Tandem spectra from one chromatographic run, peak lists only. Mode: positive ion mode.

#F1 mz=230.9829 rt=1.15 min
S (25-100%): [145.115; 172.147; 173.084; 174.053; 188.053; 193.209; 199.073; 211.928; 225.242]

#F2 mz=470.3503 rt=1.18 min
S (25-100%): [261.031; 422.978; 441.027; 441.998; 453.028]
M (5-25%): [262.043; 405.978; 409.077; 412.054; 423.999; 425.051; 434.021; 434.979; 436.049; 451.024; 452.050; 453.986]
W (0-5%): [235.007; 263.093; 425.893; 440.113; 443.021]

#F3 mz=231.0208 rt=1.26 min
S (25-100%): [172.171; 199.012; 212.928]
M (5-25%): [185.147]

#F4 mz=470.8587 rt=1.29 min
S (25-100%): [260.980; 441.086; 452.020; 453.011]
M (5-25%): [130.928; 212.022; 289.897; 335.173; 413.084; 422.999; 423.987; 425.186; 430.330; 434.006; 434.923; 439.115; 442.005; 443.015; 444.350; 449.178; 451.185; 454.037]

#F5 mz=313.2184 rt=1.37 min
S (25-100%): [109.087; 123.091; 124.928; 137.019; 157.178; 205.139; 212.960; 222.802; 225.115; 235.022; 238.275; 238.803; 245.116; 253.212; 257.080; 259.090; 266.241; 267.178; 284.866; 293.272; 295.024; 295.959]

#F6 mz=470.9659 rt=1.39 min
S (25-100%): [149.959; 261.006; 262.999; 264.028; 271.147; 326.022; 339.147; 380.085; 399.181; 405.991; 406.929; 423.006; 424.936; 427.804; 434.039; 439.836; 441.027; 451.914; 453.065; 453.929]
M (5-25%): [340.205; 454.149]

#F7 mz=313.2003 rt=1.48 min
S (25-100%): [109.045; 137.043; 142.084; 157.044; 165.022; 166.960; 172.157; 189.053; 189.928; 199.161; 228.147; 253.089; 255.300; 257.076; 281.866; 295.167; 296.293; 297.092]
M (5-25%): [152.928; 159.085; 221.212; 296.865]

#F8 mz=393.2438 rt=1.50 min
S (25-100%): [268.183; 376.115]
M (5-25%): [137.178; 213.054; 234.995; 236.088; 249.032; 269.118; 270.086; 334.068; 339.834; 348.867; 355.991; 357.994; 359.179; 359.866; 361.042; 365.116; 373.113; 374.257; 375.169; 376.331]

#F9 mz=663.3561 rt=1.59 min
S (25-100%): [496.283; 551.301; 552.283; 607.295; 608.351]
M (5-25%): [334.181; 416.242; 454.866; 495.326; 534.837; 549.262; 550.090; 553.719; 582.856; 583.741; 600.213; 601.935; 607.516; 608.098; 635.928; 644.980; 646.085]

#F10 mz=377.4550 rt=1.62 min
S (25-100%): [157.031; 195.078; 251.120]
M (5-25%): [152.803; 155.149; 168.928; 169.163; 171.128; 183.053; 197.078; 209.048; 211.069; 225.109; 232.084; 252.047; 269.075; 283.137; 293.205; 294.282; 332.097; 360.008; 361.015]

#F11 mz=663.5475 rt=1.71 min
S (25-100%): [495.206; 549.295; 551.283; 552.291; 607.274; 608.201]
M (5-25%): [336.126; 455.272; 470.397; 496.175; 544.108; 550.220; 552.685; 553.241; 558.234; 598.984; 602.180; 603.960; 608.450; 625.970; 644.894; 655.086]

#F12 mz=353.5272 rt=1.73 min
S (25-100%): [121.126; 164.991; 214.947; 217.055; 265.022; 285.011; 286.998; 307.028; 332.036; 334.081; 335.117; 336.044; 341.361]
M (5-25%): [150.084; 156.052; 157.865; 160.175; 173.178; 244.898; 310.116; 317.365; 337.897]

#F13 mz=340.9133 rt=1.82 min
S (25-100%): [110.020; 121.039; 153.156; 173.053; 180.866; 190.083; 193.053; 239.897; 248.213; 267.084; 268.147; 279.146; 281.990; 282.212; 294.928; 297.897; 303.834; 306.022; 311.147; 322.142; 322.866; 328.876]

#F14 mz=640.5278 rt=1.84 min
S (25-100%): [196.051; 357.678; 415.775; 427.178; 479.030; 554.897; 593.773; 621.838]
M (5-25%): [432.147; 458.397; 496.994; 518.022; 527.305; 568.959; 570.743; 575.272; 578.151; 607.272; 612.116; 618.459; 621.276; 621.561]

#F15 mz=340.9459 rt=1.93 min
S (25-100%): [123.147; 151.116; 253.022; 292.972; 295.959; 296.367; 300.991; 303.303; 312.118; 313.118; 321.070; 322.186; 323.053; 325.334]
M (5-25%): [178.117; 229.084; 231.240; 239.303; 285.210; 304.960; 334.960; 337.837]

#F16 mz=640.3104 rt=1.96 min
S (25-100%): [186.996; 196.079; 386.709; 456.491; 515.866; 528.178; 576.038; 599.709; 605.741; 605.965; 621.759]
M (5-25%): [310.094; 427.383; 471.804; 484.522; 527.298; 529.053; 578.925; 593.772; 613.151; 617.268; 633.241]

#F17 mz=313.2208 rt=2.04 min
S (25-100%): [107.115; 108.974; 135.045; 149.116; 159.147; 169.022; 190.991; 219.120; 234.960; 237.291; 252.178; 253.147; 265.272; 267.085; 295.035; 296.192; 296.803; 297.126; 297.865; 311.716]
M (5-25%): [103.142; 283.303]

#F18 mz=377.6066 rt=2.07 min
S (25-100%): [157.131; 251.102; 252.132; 358.952]
M (5-25%): [159.157; 170.927; 171.204; 172.147; 185.123; 197.040; 221.272; 225.137; 253.162; 268.189; 294.084; 296.208; 315.178; 319.086; 327.847; 341.897; 358.166; 372.056]

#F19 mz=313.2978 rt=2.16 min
S (25-100%): [123.084; 137.063; 148.990; 163.116; 235.178; 239.064; 269.303; 280.084; 296.256]
M (5-25%): [133.178; 150.990; 185.021; 189.991; 209.084; 212.991; 228.116; 247.178; 257.191; 266.084; 294.764; 297.084; 297.898]

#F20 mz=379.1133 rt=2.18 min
S (25-100%): [128.084; 142.897; 154.987; 156.116; 157.093; 159.064; 171.011; 192.853; 195.165; 197.030; 211.146; 212.053; 224.109; 248.051; 253.018; 255.198; 285.163; 334.276; 344.959; 359.912; 361.703; 362.060]

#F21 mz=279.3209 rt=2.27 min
S (25-100%): [142.928; 145.135; 161.022; 171.147; 173.060; 179.924; 180.103; 192.147; 195.180; 199.021; 208.104; 217.057; 217.959; 244.021; 245.897; 259.237; 259.954; 262.108]
M (5-25%): [188.084; 215.084; 231.959; 260.115]

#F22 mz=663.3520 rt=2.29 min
S (25-100%): [551.325; 607.346]
M (5-25%): [325.868; 334.115; 336.175; 495.216; 496.284; 527.836; 549.292; 550.194; 552.188; 568.616; 591.145; 599.934; 602.273; 608.212; 608.398; 616.873; 617.612; 638.928; 644.429; 646.566]

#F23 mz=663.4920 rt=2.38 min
S (25-100%): [495.178; 551.253; 607.321; 608.310]
M (5-25%): [336.172; 413.145; 494.928; 496.211; 497.343; 549.211; 552.020; 552.299; 577.334; 591.960; 598.834; 599.169; 600.491; 608.808; 643.886; 659.928]
W (0-5%): [338.116; 593.084]

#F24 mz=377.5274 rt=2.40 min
S (25-100%): [157.059; 171.078; 251.120; 355.409]
M (5-25%): [137.053; 139.084; 142.026; 156.082; 158.991; 163.022; 199.149; 209.029; 214.040; 247.210; 252.152; 283.045; 293.073; 296.184; 298.100; 355.684; 359.005; 360.217]

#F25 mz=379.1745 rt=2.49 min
S (25-100%): [142.084; 157.100; 159.069; 160.070; 171.052; 173.084; 182.959; 191.084; 197.095; 217.991; 223.067; 226.034; 251.124; 252.077; 253.146; 255.002; 295.202; 309.355; 318.043; 322.678; 359.833; 361.880]

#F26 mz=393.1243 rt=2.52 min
S (25-100%): [251.048; 267.084; 268.128; 312.960; 376.234]
M (5-25%): [135.935; 146.086; 148.959; 149.928; 173.084; 199.178; 232.991; 252.135; 253.116; 259.991; 269.142; 284.709; 335.184; 361.323; 363.051; 371.936; 375.152]

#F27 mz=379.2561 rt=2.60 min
S (25-100%): [136.095; 157.101; 159.036; 171.211; 183.178; 195.023; 199.025; 221.054; 251.082; 253.075; 284.866; 293.174; 295.176; 308.102; 309.167; 323.147; 332.147; 334.101; 338.960; 354.222; 358.053; 359.339]

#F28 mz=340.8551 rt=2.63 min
S (25-100%): [111.084; 121.053; 135.178; 152.053; 161.084; 165.115; 182.022; 197.244; 205.178; 214.772; 220.989; 227.162; 281.104; 308.991; 320.971; 321.106; 321.252; 321.809; 321.967; 322.212; 324.257; 326.124]

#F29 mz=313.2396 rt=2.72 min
S (25-100%): [123.136; 169.021; 179.022; 184.014; 187.053; 202.022; 214.084; 237.022; 265.990; 267.058; 291.022; 293.084; 296.296; 302.179]
M (5-25%): [111.108; 121.044; 125.022; 157.008; 178.116; 211.022; 217.053; 294.971]

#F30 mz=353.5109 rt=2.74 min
S (25-100%): [165.028; 188.147; 208.209; 214.970; 223.054; 236.147; 270.991; 284.918; 287.009; 331.711; 333.366; 334.065; 334.965; 335.162; 335.989; 336.415; 337.178; 345.116]
M (5-25%): [112.053; 224.116; 244.960; 321.043]

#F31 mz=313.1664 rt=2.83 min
S (25-100%): [125.084; 225.053; 237.271; 245.022; 254.928; 267.115; 281.022; 293.084; 295.209; 296.148]
M (5-25%): [109.033; 122.958; 132.960; 137.178; 163.178; 187.188; 219.115; 253.116; 268.178; 268.991; 269.866; 281.219]

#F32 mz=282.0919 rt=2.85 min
S (25-100%): [114.058; 135.103; 149.047; 174.866; 180.005; 224.053; 245.189; 247.198; 263.238; 265.118]
M (5-25%): [123.140; 133.084; 139.061; 150.134; 163.132; 181.079; 215.990; 233.146; 235.178; 246.053; 264.002; 264.866]

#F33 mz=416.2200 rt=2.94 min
S (25-100%): [228.077; 245.127]
M (5-25%): [154.078; 172.056; 229.082; 246.053; 387.147; 398.216]
W (0-5%): [186.992; 209.084; 219.272; 310.094; 353.950; 356.991; 361.130; 396.917; 398.929; 413.928]

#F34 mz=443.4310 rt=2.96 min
S (25-100%): [228.023; 245.108; 425.233]
M (5-25%): [155.084; 164.212; 199.138; 200.959; 227.141; 246.114; 247.155; 263.977; 297.236; 367.069; 372.084; 400.901; 405.710; 405.904; 411.424; 419.905; 423.928; 426.241; 439.897]

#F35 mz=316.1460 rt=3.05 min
S (25-100%): [102.098; 123.128]
M (5-25%): [103.130; 128.013; 179.990; 184.103; 216.178; 257.105; 296.305; 298.119; 298.902; 299.232]
W (0-5%): [125.084; 132.994; 174.053; 205.178; 214.147; 226.115; 255.017; 258.249; 269.053; 297.834]

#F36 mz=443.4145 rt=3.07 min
S (25-100%): [228.160; 229.178; 233.116; 245.076; 308.098; 310.031; 312.045; 315.209; 324.017; 347.056; 364.692; 365.992; 388.147; 398.274; 408.116; 413.097; 414.147; 415.184; 424.959; 427.172; 427.433; 440.897]

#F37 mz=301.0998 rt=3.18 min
S (25-100%): [283.035]
M (5-25%): [110.104; 168.959; 228.992; 240.960; 243.858; 263.257; 281.094; 282.208; 284.043; 289.928]
W (0-5%): [207.048; 242.116; 247.991; 258.053; 258.713; 267.084]

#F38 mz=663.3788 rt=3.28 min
S (25-100%): [496.232; 551.279; 607.297]
M (5-25%): [336.080; 464.953; 495.175; 549.157; 552.181; 552.405; 567.866; 584.078; 590.266; 600.004; 600.491; 603.922; 605.754; 608.360; 639.087; 641.959; 643.578; 643.813; 646.479]

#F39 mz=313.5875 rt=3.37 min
S (25-100%): [126.084; 163.049; 169.063; 170.084; 173.054; 178.116; 187.147; 191.146; 209.084; 225.179; 239.178; 251.085; 257.866; 258.057; 277.020; 294.042; 296.148]
M (5-25%): [137.114; 172.022; 200.896; 216.959; 253.053]

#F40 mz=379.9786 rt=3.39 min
S (25-100%): [136.078; 159.056; 194.991; 235.866; 248.045; 266.053; 268.051; 318.902; 343.197; 356.820; 360.115; 361.002]
M (5-25%): [137.165; 173.066; 183.081; 243.209; 249.022; 295.268; 307.109; 313.241; 333.913; 357.396]

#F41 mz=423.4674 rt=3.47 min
S (25-100%): [163.209; 178.897; 243.053; 269.022; 289.964; 291.057; 308.147; 315.053; 323.054; 336.017; 354.084; 361.106; 366.709; 375.772; 377.116; 379.272; 380.147; 383.970; 404.004; 405.041; 406.144; 415.741]

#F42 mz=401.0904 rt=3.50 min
S (25-100%): [133.079; 145.048; 177.045; 189.007; 206.935; 251.034; 267.960; 295.022; 313.125; 357.113; 382.155; 383.099; 399.320]
M (5-25%): [163.098; 202.201; 265.022; 274.053; 309.899; 340.118; 357.406; 381.203; 384.112]

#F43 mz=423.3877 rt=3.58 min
S (25-100%): [157.059; 210.122; 247.209; 257.210; 268.178; 296.834; 319.366; 331.007; 336.164; 340.037; 350.011; 377.058; 377.971; 379.097; 384.022; 396.743; 400.092; 403.912; 405.022; 405.363; 406.072; 406.928]

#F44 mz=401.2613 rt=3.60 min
S (25-100%): [133.056; 145.017; 177.080; 189.068; 207.084; 215.134; 251.025; 295.151; 313.062; 357.206; 365.011; 383.112]
M (5-25%): [117.053; 195.093; 252.051; 268.881; 333.178; 340.160; 364.241; 369.053; 383.811; 384.277]

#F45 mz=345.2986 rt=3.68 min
S (25-100%): [313.076]
M (5-25%): [169.025; 314.045; 327.134]

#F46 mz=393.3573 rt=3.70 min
S (25-100%): [216.065; 300.068; 375.115]
M (5-25%): [268.120; 269.090; 301.026; 333.040; 343.031; 361.056; 374.204; 376.078]
W (0-5%): [204.084; 225.123; 235.053; 251.116; 265.147; 267.131; 302.061; 311.084; 336.260; 338.940; 361.983]

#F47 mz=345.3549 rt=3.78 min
S (25-100%): [313.075; 314.037]
M (5-25%): [169.063; 327.068; 328.103]

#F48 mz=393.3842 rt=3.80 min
S (25-100%): [216.028; 267.043; 268.196; 300.006; 361.076; 362.191; 374.116; 375.222; 376.166]
M (5-25%): [144.116; 237.929; 247.837; 250.215; 301.102; 309.178; 312.928; 314.147; 333.115; 334.959; 338.149; 351.772; 376.991]

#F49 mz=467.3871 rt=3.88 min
S (25-100%): [423.199; 441.201; 448.144; 449.110]
M (5-25%): [210.107; 261.034; 278.992; 303.109; 304.928; 307.241; 310.177; 316.053; 334.021; 335.185; 356.055; 361.121; 406.053; 420.988; 424.132; 439.079; 450.013; 451.124]

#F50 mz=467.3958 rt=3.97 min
S (25-100%): [205.109; 234.023; 317.176; 335.131; 423.173; 448.164; 449.056]
M (5-25%): [177.959; 245.209; 251.010; 263.022; 265.928; 328.116; 335.904; 343.116; 353.203; 361.069; 379.149; 401.005; 422.170; 445.166; 451.086]

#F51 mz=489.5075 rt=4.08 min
S (25-100%): [145.045; 177.045; 189.068; 215.092; 239.140; 251.114; 295.128; 339.112; 383.174; 401.137; 445.182; 471.162]
M (5-25%): [195.013; 207.028; 220.976; 221.140; 249.003; 252.017; 259.006; 283.105; 357.095; 384.191]

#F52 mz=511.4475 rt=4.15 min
S (25-100%): [273.146; 317.247; 351.085; 423.062; 467.188; 477.142; 492.158; 493.180; 508.866]
M (5-25%): [236.075; 250.022; 266.959; 389.866; 405.229; 412.006; 432.087; 433.272; 441.273; 450.174; 469.264; 476.139; 494.016]

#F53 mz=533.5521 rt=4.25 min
S (25-100%): [177.073; 189.059; 207.103; 215.057; 221.180; 239.119; 283.143; 295.159; 339.088; 445.174; 489.166; 490.170]
M (5-25%): [160.998; 178.018; 251.046; 349.928; 357.205; 384.083; 427.175; 471.242; 498.963; 515.181]

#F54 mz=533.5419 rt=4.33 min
S (25-100%): [177.095; 189.053; 215.040; 221.052; 239.047; 250.796; 251.101; 259.124; 283.190; 295.117; 308.990; 339.218; 383.139; 401.141; 427.171; 428.149; 445.248; 471.190; 489.174; 497.242; 515.282; 516.167]

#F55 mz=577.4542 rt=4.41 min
S (25-100%): [177.034; 188.986; 221.047; 239.049; 251.159; 295.144; 327.141; 339.131; 445.267; 489.270; 533.239; 559.198]
M (5-25%): [206.987; 215.050; 283.163; 357.155; 383.149; 427.204; 447.303; 484.272; 560.122; 561.322]

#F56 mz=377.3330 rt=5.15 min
S (25-100%): [263.027; 289.068; 345.088; 359.110]
M (5-25%): [215.004; 256.967; 263.980; 275.057; 327.066; 346.074; 349.088; 360.125]
W (0-5%): [247.007; 281.138; 290.104; 309.052; 331.107]

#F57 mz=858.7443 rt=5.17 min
S (25-100%): [841.447]
M (5-25%): [377.022; 503.244; 643.307; 684.203; 714.232; 747.013; 761.028; 796.059; 798.210; 808.866; 820.900; 821.176; 838.127; 838.307; 839.038; 839.793; 840.235; 840.826; 841.854; 842.409; 844.683]

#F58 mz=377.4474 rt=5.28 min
S (25-100%): [263.073; 289.057; 345.053; 358.111; 359.075]
M (5-25%): [206.014; 214.939; 234.069; 251.182; 256.990; 264.032; 290.144; 304.147; 309.126; 317.105; 319.064; 327.030; 333.001; 346.053; 349.040; 360.142; 361.049]

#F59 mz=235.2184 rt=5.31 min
S (25-100%): [111.090; 177.107]
M (5-25%): [121.103; 133.082; 145.026; 147.129; 149.085; 157.065; 159.115; 161.047; 163.096; 175.115; 187.132; 189.123; 199.125; 205.194; 217.141]
W (0-5%): [119.055; 135.107; 146.958; 173.071]

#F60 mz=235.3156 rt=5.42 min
S (25-100%): [145.172; 177.063; 189.045; 215.079; 217.180]
M (5-25%): [113.067; 133.036; 135.172; 139.139; 143.133; 147.071; 159.098; 161.086; 163.019; 173.073; 175.109; 191.142; 197.140; 198.178; 199.177; 205.214; 214.870]

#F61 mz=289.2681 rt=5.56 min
S (25-100%): [215.065; 227.055; 233.016; 247.114; 256.994; 259.056]
M (5-25%): [177.076; 191.996; 192.897; 211.181; 218.928; 228.913; 229.091; 243.147; 255.277; 257.122; 260.991; 262.209; 270.114]
W (0-5%): [174.959; 270.959; 271.151]

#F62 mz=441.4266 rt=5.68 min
S (25-100%): [204.951; 245.144; 285.053; 287.134; 317.140; 422.208; 423.187; 424.226; 425.272]
M (5-25%): [158.053; 205.991; 267.114; 284.022; 297.991; 309.178; 364.084; 365.240; 384.209; 405.272; 411.305; 412.183; 420.397]

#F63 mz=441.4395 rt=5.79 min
S (25-100%): [136.053; 405.209; 422.217; 423.240; 424.220; 425.289]
M (5-25%): [255.143; 263.095; 279.054; 283.106; 285.129; 287.073; 313.164; 353.178; 377.114; 387.100; 393.155; 395.391; 397.297; 404.266; 411.253; 421.106]

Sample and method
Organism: Fungi
Acquired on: amaZon X
Preparation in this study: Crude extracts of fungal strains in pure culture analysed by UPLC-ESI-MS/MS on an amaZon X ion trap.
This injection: setting: root endosphere isolate; material: crude extract of pure fungal culture; method: UPLC-ESI-MS/MS, amaZon X
Project: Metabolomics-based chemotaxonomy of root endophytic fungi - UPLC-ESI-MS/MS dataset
